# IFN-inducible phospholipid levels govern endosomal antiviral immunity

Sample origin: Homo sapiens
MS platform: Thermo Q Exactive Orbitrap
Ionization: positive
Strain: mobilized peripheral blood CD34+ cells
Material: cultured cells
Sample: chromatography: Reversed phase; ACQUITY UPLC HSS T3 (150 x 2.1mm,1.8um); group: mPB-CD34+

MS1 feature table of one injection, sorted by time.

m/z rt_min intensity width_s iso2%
372.3187 12.76 5.7e3 6 -
197.2103 12.76 7.8e3 8 -
168.1384 12.76 6.1e3 10 -
473.2645 12.76 5.8e3 14 -
492.4040 12.78 8.8e3 62 -
154.1202 12.79 5.1e4 36 -
155.1003 12.79 1.9e4 15 -
271.2355 12.79 1.8e4 34 -
260.9277 12.79 1.0e4 16 -
433.0041 12.79 9.0e3 30 -
223.0056 12.79 7.4e3 42 -
194.1541 12.79 7.4e3 17 -
686.5548 12.81 9.2e3 34 -
368.2919 12.81 7.6e3 48 -
159.1572 12.81 7.2e3 17 -
751.5592 12.81 7.1e3 19 -
700.5695 12.82 7.5e3 21 -
181.0282 12.82 6.6e3 12 -
225.2092 12.88 6.4e4 69 -
252.2280 12.88 4.9e4 55 -
235.2503 12.88 2.2e4 44 -
238.2123 12.88 1.4e4 40 -
132.1803 12.88 1.3e4 62 -
132.1217 12.88 1.2e4 72 -
398.9230 12.88 9.9e3 29 -
496.8994 12.88 9.0e3 19 -
235.2538 12.88 7.7e3 19 -
182.1734 12.88 7.3e3 26 -
125.1157 12.88 6.6e3 17 -
140.1434 12.88 6.0e3 10 -
169.1453 12.88 5.9e3 6 -
344.2276 12.88 5.6e3 7 -
197.2106 12.93 8.8e3 6 -
411.2993 12.93 6.9e3 12 -
639.2812 12.93 6.4e3 7 -
291.1902 12.93 6.3e3 10 -
188.1434 12.93 6.0e3 16 -
183.1492 12.93 5.7e3 4 -
366.9754 12.93 1.7e4 36 -
637.2848 12.93 1.6e4 32 -
543.2544 12.93 1.2e4 34 -
181.1126 12.93 8.4e3 34 -
206.9919 12.93 8.3e3 60 -
397.2838 12.93 8.1e3 27 -
482.1613 12.93 6.8e3 12 -
386.1351 12.96 2.3e4 38 -
235.2477 12.96 1.7e4 32 -
469.4026 12.96 8.1e3 22 -
295.2266 12.96 7.9e3 28 -
583.2457 12.96 6.7e3 9 -
518.2329 12.96 6.4e3 6 -
301.1578 12.99 1.2e4 41 -
397.1843 12.99 1.1e4 38 -
695.2416 12.99 7.1e3 9 -
223.0055 12.99 6.4e3 8 -
422.2063 12.99 2.7e4 33 -
127.1182 12.99 1.9e4 10 -
370.1653 12.99 1.2e4 35 -
578.9024 12.99 8.9e3 60 -
455.1426 12.99 7.5e3 18 -
516.2363 13.01 1.5e4 34 -
383.2685 13.02 2.5e4 30 -
722.2605 13.02 8.9e3 24 -
491.2136 13.02 7.6e3 26 -
427.2941 13.02 6.6e3 9 -
562.9288 13.04 1.6e4 64 -
610.2655 13.04 1.2e4 29 -
530.9811 13.04 1.1e4 50 -
127.1123 13.04 7.4e3 29 -
471.1126 13.04 7.2e3 13 -
140.1046 13.05 6.6e4 61 -
155.1477 13.05 5.7e4 42 -
265.0866 13.05 5.7e4 45 -
132.1331 13.05 4.8e4 40 -
156.0786 13.05 3.0e4 63 -
169.1629 13.05 2.5e4 57 -
142.1443 13.05 2.2e4 47 -
227.2062 13.05 2.1e4 65 -
127.1183 13.05 2.1e4 27 -
359.1163 13.05 1.7e4 38 -
480.1652 13.05 1.6e4 43 -
507.1834 13.05 1.5e4 31 -
211.1935 13.05 1.5e4 65 -
433.0041 13.05 1.4e4 27 -
574.1944 13.05 1.3e4 37 -
257.2200 13.05 1.2e4 54 -
489.2167 13.05 1.2e4 39 -
438.3788 13.05 1.1e4 95 -
457.3202 13.05 1.1e4 40 -
507.2016 13.05 1.1e4 46 -
286.9306 13.05 8.5e3 36 -
225.2153 13.05 8.5e3 17 -
234.9173 13.05 8.5e3 24 -
276.9018 13.05 7.9e3 9 -
547.1754 13.05 6.9e3 6 -
208.9907 13.05 5.8e3 7 -
549.1721 13.05 5.7e3 9 -
601.2137 13.07 1.5e4 33 -
257.1276 13.07 1.5e4 48 -
183.1773 13.07 1.2e4 26 -
664.3027 13.07 1.1e4 36 -
350.0640 13.07 9.2e3 22 -
576.1910 13.07 8.8e3 34 -
612.2620 13.07 7.6e3 29 -
395.1876 13.08 3.1e4 34 -
368.1684 13.08 1.6e4 32 -
628.2319 13.08 1.1e4 33 -
453.1456 13.08 1.0e4 41 -
132.1810 13.08 9.7e3 11 -
585.2428 13.08 7.5e3 10 -
188.1645 13.08 5.4e3 10 -
565.1417 13.10 7.6e3 28 -
173.0332 13.10 6.4e3 7 -
200.1838 13.11 7.4e3 8 -
128.1291 13.11 7.3e3 12 -
141.1858 13.13 1.4e4 21 -
155.2093 13.13 1.6e4 15 -
194.1541 13.16 5.8e3 6 -
443.3049 13.16 1.7e4 40 -
126.0912 13.16 1.1e4 5 -
712.6431 13.16 7.9e3 15 -
534.4509 13.16 7.2e3 11 -
188.1434 13.19 5.9e3 8 -
583.2457 13.19 5.5e3 7 -
170.1176 13.19 6.8e3 5 -
226.0229 13.19 6.2e3 9 -
127.1192 13.21 1.5e4 7 -
183.1790 13.21 1.2e4 21 -
125.1157 13.21 6.7e3 19 -
145.1417 13.22 7.5e3 6 -
126.0912 13.24 1.1e4 7 -
600.5186 13.24 5.9e3 7 -
415.2733 13.25 7.8e3 18 -
172.1607 13.25 5.8e3 5 -
376.2173 13.27 5.6e3 12 -
155.1478 13.28 5.4e4 22 -
519.1936 13.28 1.4e4 15 -
141.1210 13.28 1.1e4 7 -
161.1537 13.28 6.7e3 15 -
395.3118 13.30 1.6e4 29 -
197.2108 13.30 8.0e3 7 -
128.1291 13.30 7.9e3 9 -
156.1020 13.30 7.9e3 4 -
751.5597 13.30 7.5e3 17 -
478.3885 13.30 6.1e3 19 -
194.1541 13.30 6.0e3 4 -
155.1489 13.31 5.3e4 22 -
141.1339 13.31 4.8e4 10 -
169.1639 13.31 2.0e4 31 -
127.1193 13.31 1.8e4 7 -
183.1939 13.31 1.2e4 6 -
459.3505 13.31 6.8e3 14 -
292.8758 13.31 6.0e3 12 -
169.1775 13.33 2.0e4 12 -
398.1446 13.33 1.5e4 13 -
429.2891 13.33 2.0e4 23 -
155.1341 13.33 1.3e4 12 -
182.1734 13.33 6.9e3 9 -
483.1226 13.36 1.4e4 9 -
183.1941 13.36 1.1e4 3 -
155.1680 13.36 1.1e4 43 -
141.1504 13.36 9.4e3 40 -
267.9662 13.36 8.0e3 33 -
144.0380 13.36 7.0e4 10 -
277.0965 13.36 6.5e4 9 -
238.0677 13.36 2.5e4 34 -
302.1963 13.36 2.2e4 225 -
175.0720 13.36 1.8e4 5 -
362.0735 13.36 1.6e4 6 -
241.0249 13.36 1.4e4 4 -
295.0797 13.36 1.2e4 12 -
306.2039 13.39 6.1e4 8 -
201.1598 13.39 4.7e4 263 -
264.1573 13.39 3.3e4 8 -
445.2331 13.39 3.2e4 5 -
229.0159 13.39 2.3e4 3 -
367.2092 13.39 1.9e4 5 -
304.0377 13.39 1.8e4 12 -
282.2543 13.39 1.4e4 275 -
854.5828 13.39 1.4e4 174 -
424.3631 13.39 1.3e4 146 -
473.2645 13.39 1.1e4 7 -
197.0533 13.39 5.3e4 5 -
210.1350 13.39 5.2e4 5 -
290.2691 13.39 4.6e4 5 -
212.0047 13.39 4.0e4 5 -
328.1859 13.39 2.6e4 10 -
286.1391 13.39 1.9e4 4 -
363.2310 13.39 1.8e4 5 -
343.2955 13.41 7.2e4 5 -
181.1700 13.41 6.1e4 552 -
237.0267 13.41 4.6e4 7 -
371.3266 13.41 3.2e4 4 -
209.0098 13.41 3.1e4 5 -
339.1779 13.41 2.5e4 5 -
305.0593 13.42 9.5e4 3 -
301.2850 13.42 7.2e4 8 -
232.1448 13.42 6.9e4 4 -
273.0568 13.42 6.7e4 5 -
297.0642 13.42 6.4e4 5 -
157.1336 13.42 6.4e4 6 -
270.0578 13.42 5.9e4 7 -
258.0637 13.42 5.9e4 5 -
258.2793 13.42 5.3e4 18 -
354.1209 13.42 4.7e4 5 -
430.2711 13.42 4.5e4 4 -
277.0522 13.42 4.4e4 3 -
289.9317 13.42 4.3e4 8 -
220.9963 13.42 4.2e4 4 -
263.0423 13.42 3.8e4 3 -
251.0344 13.42 3.7e4 7 -
488.3245 13.42 3.4e4 4 -
143.1180 13.42 3.2e4 8 -
137.0961 13.42 3.1e4 387 -
236.0284 13.42 3.1e4 9 -
240.2326 13.42 3.0e4 5 -
262.0449 13.42 2.9e4 3 -
329.3162 13.42 2.2e4 10 -
136.9822 13.42 2.1e4 3 -
175.9989 13.44 1.0e5 5 -
232.0732 13.44 9.8e4 5 -
162.0005 13.44 9.6e4 5 -
326.3781 13.44 9.0e4 5 -
237.0472 13.44 8.7e4 4 -
393.2526 13.44 8.2e4 4 -
182.0249 13.44 8.1e4 5 -
180.0110 13.44 7.9e4 5 -
272.1018 13.44 7.7e4 4 -
243.0802 13.44 7.6e4 5 -
159.0097 13.44 7.5e4 5 -
347.3632 13.44 7.4e4 7 -
204.9540 13.44 7.3e4 10 -
126.9854 13.44 7.2e4 5 -
285.0825 13.44 7.2e4 3 -
214.0596 13.44 7.0e4 4 -
277.0915 13.44 6.8e4 3 -
129.1025 13.44 6.6e4 5 -
290.1253 13.44 6.6e4 5 -
275.0538 13.44 6.4e4 5 -
279.0866 13.44 6.2e4 4 -
275.1146 13.44 6.0e4 4 -
277.1193 13.44 5.9e4 4 -
164.0161 13.44 5.9e4 3 -
279.0994 13.44 5.7e4 4 -
182.9920 13.44 5.4e4 4 -
163.9973 13.44 5.2e4 5 -
215.0467 13.44 5.2e4 5 -
243.9863 13.44 5.1e4 2 -
360.3623 13.44 4.6e4 5 -
166.9792 13.44 4.6e4 3 -
172.9757 13.44 4.5e4 7 -
234.9671 13.44 4.5e4 3 -
235.2539 13.44 4.5e4 11 -
216.0446 13.44 4.4e4 4 -
361.3785 13.44 4.4e4 6 -
158.0021 13.44 4.3e4 5 -
235.0749 13.44 4.1e4 4 -
218.0239 13.44 4.0e4 4 -
293.1149 13.44 4.0e4 5 -
166.0205 13.44 3.9e4 3 -
161.9831 13.44 3.8e4 3 -
197.0333 13.44 3.8e4 4 -
287.0810 13.44 3.7e4 3 -
176.1435 13.44 3.7e4 5 -
231.0859 13.44 3.4e4 5 -
298.3470 13.44 3.2e4 5 -
270.9568 13.44 3.0e4 12 -
269.0586 13.44 2.9e4 3 -
332.1338 13.44 2.9e4 5 -
412.3210 13.44 2.8e4 6 -
252.0648 13.44 2.7e4 4 -
191.1544 13.44 2.7e4 3 -
274.0970 13.44 2.6e4 4 -
252.9778 13.44 2.5e4 3 -
245.0292 13.44 2.3e4 5 -
375.3944 13.44 2.1e4 11 -
176.1646 13.44 2.0e4 6 -
324.1454 13.45 1.0e5 5 -
250.2513 13.45 9.7e4 9 -
162.1489 13.45 9.2e4 5 -
262.9980 13.45 8.2e4 3 -
271.9729 13.45 8.1e4 5 -
227.0015 13.45 7.9e4 5 -
244.0334 13.45 7.5e4 5 -
165.9654 13.45 7.4e4 5 -
291.1073 13.45 7.3e4 4 -
243.0565 13.45 6.3e4 5 -
224.0009 13.45 6.2e4 6 -
162.1278 13.45 6.1e4 7 -
291.1236 13.45 6.0e4 6 -
244.9540 13.45 5.4e4 5 -
246.0326 13.45 5.1e4 5 -
158.0222 13.45 5.0e4 5 -
269.2472 13.45 4.8e4 5 -
180.0453 13.45 4.7e4 5 -
135.0029 13.45 4.6e4 7 -
264.9950 13.45 3.9e4 3 -
165.0128 13.45 3.6e4 4 -
245.0540 13.45 3.5e4 5 -
291.1905 13.45 3.4e4 8 -
360.1499 13.45 3.4e4 5 -
284.9934 13.45 3.4e4 4 -
156.1133 13.45 3.2e4 5 -
206.9696 13.45 3.2e4 10 -
247.0529 13.45 3.0e4 6 -
264.2668 13.45 2.6e4 7 -
286.9569 13.45 2.5e4 7 -
297.9891 13.45 2.4e4 4 -
252.0580 13.45 2.2e4 5 -
340.3937 13.45 1.9e4 7 -
237.0405 13.47 9.5e4 7 -
288.9448 13.47 8.6e4 4 -
260.1533 13.47 8.1e4 6 -
197.0221 13.47 8.0e4 7 -
282.9493 13.47 7.7e4 5 -
183.0100 13.47 7.5e4 7 -
155.9954 13.47 7.4e4 7 -
216.0531 13.47 6.7e4 7 -
133.1356 13.47 6.6e4 8 -
180.9785 13.47 6.1e4 5 -
290.9434 13.47 5.6e4 4 -
260.0064 13.47 5.5e4 4 -
143.9810 13.47 5.5e4 7 -
167.9641 13.47 5.4e4 5 -
368.9503 13.47 5.4e4 3 -
277.1688 13.47 5.0e4 5 -
157.1700 13.47 4.9e4 11 -
245.9716 13.47 4.9e4 4 -
181.9789 13.47 4.6e4 5 -
279.1845 13.47 4.6e4 6 -
175.0011 13.47 4.6e4 8 -
176.9831 13.47 3.7e4 5 -
265.0026 13.47 3.6e4 4 -
355.6898 13.47 3.5e4 10 -
247.9687 13.47 3.3e4 3 -
225.9976 13.47 3.2e4 7 -
247.0037 13.47 3.0e4 4 -
351.0016 13.47 3.0e4 5 -
159.9699 13.47 2.3e4 5 -
163.0118 13.47 1.9e4 5 -
217.0118 13.47 9.9e4 7 -
140.9957 13.47 9.6e4 7 -
164.1282 13.47 9.4e4 5 -
203.1129 13.47 9.2e4 5 -
198.0802 13.47 8.8e4 6 -
159.0329 13.47 8.5e4 6 -
184.0820 13.47 8.2e4 5 -
239.9775 13.47 7.5e4 5 -
222.0051 13.47 7.1e4 4 -
202.0924 13.47 6.7e4 6 -
157.9746 13.47 5.6e4 6 -
202.9943 13.47 4.7e4 5 -
260.0810 13.47 4.4e4 4 -
142.9913 13.47 4.3e4 6 -
181.0648 13.47 4.3e4 7 -
241.0868 13.47 4.1e4 7 -
258.1380 13.47 4.0e4 5 -
244.1393 13.47 3.8e4 5 -
279.1114 13.47 3.7e4 4 -
148.1121 13.47 3.3e4 18 -
201.9755 13.47 3.1e4 3 -
175.0643 13.47 2.9e4 3 -
236.9280 13.47 2.0e4 4 -
163.1331 13.47 1.8e4 13 -
222.2198 13.50 6.7e4 10 -
236.0425 13.50 3.5e4 5 -
433.0045 13.50 3.2e4 5 -
162.1126 13.50 2.9e4 12 -
302.9740 13.50 2.8e4 3 -
250.9438 13.50 2.3e4 3 -
235.2607 13.50 1.7e4 5 -
284.9725 13.50 9.8e4 10 -
134.1176 13.50 8.0e4 12 -
226.9880 13.50 6.5e4 6 -
205.1912 13.50 4.5e4 7 -
219.2067 13.50 4.4e4 10 -
220.9711 13.50 3.0e4 4 -
448.9786 13.50 2.9e4 8 -
141.1333 13.50 2.7e4 10 -
366.9756 13.50 2.5e4 5 -
464.9524 13.50 2.5e4 7 -
126.0891 13.50 2.4e4 7 -
156.0787 13.50 2.3e4 5 -
546.9555 13.50 2.2e4 5 -
318.9369 13.50 1.8e4 4 -
149.0187 13.50 1.8e4 3 -
229.9627 13.50 1.8e4 3 -
384.3340 13.50 9.2e3 14 -
262.8880 13.52 6.4e4 5 -
220.0195 13.52 5.7e4 4 -
180.8944 13.52 4.5e4 4 -
300.9462 13.52 4.5e4 10 -
202.9693 13.52 3.8e4 8 -
249.8980 13.52 3.7e4 5 -
242.0013 13.52 3.5e4 5 -
144.9847 13.52 3.0e4 3 -
136.9403 13.52 3.0e4 13 -
218.9434 13.52 2.7e4 8 -
166.9164 13.52 2.3e4 7 -
286.9162 13.52 2.3e4 7 -
